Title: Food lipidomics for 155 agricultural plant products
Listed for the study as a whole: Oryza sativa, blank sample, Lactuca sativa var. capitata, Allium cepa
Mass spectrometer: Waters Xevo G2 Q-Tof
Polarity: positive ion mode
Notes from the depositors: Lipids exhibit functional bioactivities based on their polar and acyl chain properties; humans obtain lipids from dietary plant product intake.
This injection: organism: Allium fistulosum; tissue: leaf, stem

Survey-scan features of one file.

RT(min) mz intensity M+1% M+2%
7.58 872.581 1.4e3 - -
7.58 653.668 1.3e3 - -
7.58 767.679 1.3e3 - -
7.58 1036.888 9.6e2 - -
7.58 662.657 8.8e2 - -
7.58 679.674 8.1e2 - -
7.58 921.747 7.1e2 - -
7.58 445.387 6.9e2 - -
7.58 609.527 6.8e2 - -
7.58 749.642 6.6e2 - -
7.58 694.689 5.4e2 - -
7.58 610.532 5.3e2 - -
7.58 540.443 4.2e2 - -
7.58 804.706 3.1e2 - -
7.58 756.549 3.0e2 - -
7.59 782.578 1.2e3 - -
7.59 708.642 7.8e2 65 -
7.59 748.609 4.7e2 - -
7.59 747.599 4.6e2 - -
7.59 643.631 2.8e2 - -
7.60 149.026 1.2e3 - -
7.60 754.691 1.1e3 - -
7.60 203.177 8.2e2 - -
7.60 1179.772 7.1e2 83 -
7.60 718.654 3.5e2 - -
7.60 551.428 3.1e2 - -
7.60 191.183 2.6e2 - -
7.61 764.634 1.2e3 74 -
7.61 444.374 8.7e2 - -
7.61 792.704 7.3e2 46 -
7.61 595.480 7.2e2 - -
7.61 623.637 5.9e2 43 -
7.61 1182.784 5.6e2 - -
7.61 993.862 4.8e2 - -
7.61 137.131 4.0e2 - -
7.61 662.627 3.2e2 - -
7.61 1468.024 3.2e2 - -
7.62 177.165 1.2e3 - -
7.62 147.932 1.0e3 - -
7.62 397.383 8.4e2 - -
